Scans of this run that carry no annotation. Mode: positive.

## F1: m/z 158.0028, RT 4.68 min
125.003 / 999 | 97.008 / 402 | 106.992 / 238 | 78.998 / 117 | 112.112 / 62 | 55.935 / 31 | 148.018 / 27 | 130.065 / 25 | 146.961 / 21

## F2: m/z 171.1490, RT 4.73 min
137.031 / 999 | 171.152 / 820 | 148.021 / 593 | 97.010 / 513 | 89.073 / 480 | 146.037 / 472 | 72.046 / 443 | 148.979 / 336 | 120.026 / 232 | 130.010 / 216
128.026 / 153 | 55.056 / 147 | 83.087 / 136 | 78.999 / 89 | 56.966 / 88 | 130.969 / 86 | 125.963 / 77 | 107.952 / 64 | 89.942 / 51 | 107.051 / 46
79.056 / 43 | 113.025 / 43 | 83.051 / 32 | 163.064 / 32 | 135.068 / 32 | 88.954 / 31 | 126.093 / 30 | 125.098 / 30

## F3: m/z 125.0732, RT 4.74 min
125.073 / 999 | 82.054 / 690 | 111.023 / 290 | 107.062 / 163 | 81.047 / 89 | 83.062 / 27 | 110.050 / 25 | 97.078 / 24 | 108.046 / 22 | 96.070 / 21
80.051 / 20

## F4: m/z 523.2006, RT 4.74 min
120.083 / 999 | 166.089 / 712 | 182.084 / 191 | 523.198 / 128 | 108.046 / 61 | 131.051 / 43 | 103.056 / 33 | 149.062 / 25

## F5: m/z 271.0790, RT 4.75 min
140.019 / 999 | 182.030 / 519 | 208.046 / 259 | 271.079 / 216 | 166.035 / 127 | 254.052 / 103 | 225.072 / 85 | 90.979 / 28

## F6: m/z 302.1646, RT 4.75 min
302.164 / 999 | 85.030 / 746 | 113.062 / 223 | 60.083 / 165 | 71.051 / 155 | 197.084 / 122 | 102.093 / 122 | 243.091 / 98 | 112.102 / 62 | 141.057 / 55
225.079 / 48 | 123.046 / 48 | 144.104 / 40 | 279.025 / 38 | 81.072 / 37 | 123.119 / 36 | 70.067 / 34 | 57.035 / 29 | 95.051 / 28 | 213.044 / 25
72.082 / 25 | 170.029 / 24 | 171.032 / 24 | 84.083 / 22 | 181.075 / 21 | 171.991 / 21 | 58.067 / 21 | 243.113 / 20

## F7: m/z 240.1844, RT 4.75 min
195.126 / 999 | 89.062 / 403 | 133.088 / 182 | 192.081 / 40 | 144.869 / 39 | 177.115 / 39 | 119.108 / 36

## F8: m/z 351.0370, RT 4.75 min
140.019 / 999 | 271.079 / 815 | 222.023 / 518 | 182.030 / 435 | 208.046 / 245 | 166.035 / 147 | 152.034 / 143 | 254.051 / 73 | 225.073 / 61

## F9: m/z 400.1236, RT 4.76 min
400.123 / 999 | 140.019 / 916 | 208.046 / 433 | 182.030 / 425 | 166.035 / 268 | 271.079 / 208 | 84.046 / 143 | 225.073 / 52 | 254.053 / 36 | 130.051 / 33
149.008 / 29 | 86.098 / 23 | 337.092 / 22

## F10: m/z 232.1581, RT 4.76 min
152.073 / 999 | 85.030 / 734 | 232.158 / 380 | 110.062 / 376 | 173.084 / 125 | 60.083 / 83

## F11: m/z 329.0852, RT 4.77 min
140.019 / 999 | 182.030 / 416 | 200.041 / 313 | 130.052 / 229 | 88.041 / 176 | 84.046 / 151 | 56.051 / 44 | 226.005 / 33 | 96.046 / 28

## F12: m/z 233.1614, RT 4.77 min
153.077 / 999 | 85.030 / 450 | 233.161 / 317 | 111.065 / 283 | 86.034 / 251 | 152.073 / 234 | 110.062 / 205 | 174.087 / 67 | 60.083 / 46 | 173.084 / 27

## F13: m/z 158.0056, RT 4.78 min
125.005 / 999 | 97.010 / 421 | 106.994 / 250 | 70.067 / 193 | 112.078 / 133 | 78.999 / 103 | 116.073 / 37 | 148.021 / 34 | 55.936 / 28 | 112.114 / 23

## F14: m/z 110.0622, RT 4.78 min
87.006 / 999 | 110.062 / 400 | 96.011 / 130 | 78.001 / 77 | 82.067 / 32 | 65.040 / 29 | 88.006 / 25

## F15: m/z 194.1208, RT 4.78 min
194.121 / 999 | 135.046 / 459 | 94.067 / 143 | 58.067 / 131 | 107.051 / 46 | 170.976 / 46 | 141.972 / 40 | 149.062 / 23 | 153.076 / 22 | 91.056 / 20
109.961 / 19 | 148.078 / 15 | 59.051 / 14 | 152.073 / 13 | 147.959 / 13 | 108.963 / 12 | 59.075 / 11 | 82.935 / 10 | 57.035 / 10

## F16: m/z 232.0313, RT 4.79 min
152.073 / 999 | 110.062 / 383 | 232.031 / 193 | 85.030 / 127

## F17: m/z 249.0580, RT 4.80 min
152.073 / 999 | 232.031 / 782 | 110.062 / 260 | 226.004 / 21

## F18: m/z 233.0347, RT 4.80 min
153.077 / 999 | 111.066 / 268 | 233.034 / 238 | 110.062 / 134 | 152.073 / 108 | 85.030 / 99 | 86.034 / 59

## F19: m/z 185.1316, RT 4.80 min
126.093 / 999 | 185.131 / 241 | 125.110 / 221 | 143.120 / 136 | 98.062 / 134 | 100.078 / 70

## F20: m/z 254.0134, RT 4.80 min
174.055 / 999 | 254.013 / 449 | 88.041 / 221 | 120.980 / 107 | 134.047 / 74 | 60.046 / 43 | 140.018 / 37 | 192.066 / 26

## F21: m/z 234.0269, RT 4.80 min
152.073 / 999 | 110.062 / 404 | 234.026 / 186 | 154.078 / 127

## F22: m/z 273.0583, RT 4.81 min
152.073 / 999 | 232.031 / 647 | 110.062 / 339

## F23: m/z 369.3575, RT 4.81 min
369.357 / 999 | 147.119 / 226 | 81.072 / 214 | 95.088 / 187 | 109.103 / 172 | 161.135 / 157 | 135.119 / 135 | 105.072 / 95 | 93.072 / 93 | 119.088 / 92
107.088 / 88 | 69.072 / 80 | 133.103 / 76 | 83.087 / 75 | 175.151 / 73 | 67.056 / 72 | 121.103 / 65 | 149.135 / 64 | 57.072 / 56 | 123.119 / 52
71.087 / 49 | 55.056 / 44 | 97.103 / 41 | 79.056 / 39 | 91.056 / 39 | 215.183 / 37 | 243.214 / 31 | 126.093 / 28

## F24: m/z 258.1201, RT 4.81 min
195.129 / 999 | 150.094 / 444 | 136.078 / 162 | 74.098 / 136 | 258.120 / 120 | 135.106 / 110 | 122.062 / 107 | 123.070 / 100 | 180.105 / 58 | 124.078 / 51
137.086 / 30 | 107.075 / 27 | 73.067 / 22

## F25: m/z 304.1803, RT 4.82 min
304.180 / 999 | 85.030 / 619 | 125.062 / 275 | 143.073 / 244 | 60.083 / 137 | 69.072 / 98 | 161.083 / 88 | 97.067 / 84 | 245.106 / 83 | 227.095 / 82
115.077 / 55 | 144.104 / 36 | 73.067 / 22 | 57.035 / 17 | 79.056 / 15 | 86.098 / 15

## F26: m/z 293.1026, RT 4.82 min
160.063 / 999 | 132.068 / 653 | 293.102 / 456 | 86.062 / 174 | 114.057 / 127 | 74.062 / 98 | 88.041 / 88 | 102.057 / 60 | 60.046 / 55 | 56.051 / 44
247.095 / 25

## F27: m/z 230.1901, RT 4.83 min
185.131 / 999 | 126.094 / 902 | 125.109 / 274 | 143.120 / 132 | 98.062 / 84 | 207.047 / 58 | 100.078 / 56 | 125.005 / 45 | 97.010 / 25

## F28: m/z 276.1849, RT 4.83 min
85.030 / 999 | 276.185 / 926 | 196.038 / 135 | 60.083 / 116 | 69.072 / 91 | 145.052 / 82 | 103.041 / 68 | 217.110 / 67 | 115.078 / 57 | 144.104 / 33
199.100 / 31 | 97.067 / 27 | 55.056 / 24 | 73.067 / 20

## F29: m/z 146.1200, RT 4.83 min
100.114 / 999 | 118.067 / 151 | 100.077 / 65 | 100.049 / 63 | 55.056 / 47 | 128.073 / 47 | 83.087 / 42 | 86.062 / 27 | 146.120 / 26 | 91.056 / 24
128.052 / 21 | 72.054 / 21 | 128.044 / 20

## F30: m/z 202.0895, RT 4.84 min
184.079 / 999 | 202.089 / 770 | 156.083 / 396

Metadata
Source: Homo sapiens
Study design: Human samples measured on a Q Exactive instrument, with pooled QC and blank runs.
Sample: method: Q Exactive
Dataset: data grenoble-08-06-2020-blabla
Repository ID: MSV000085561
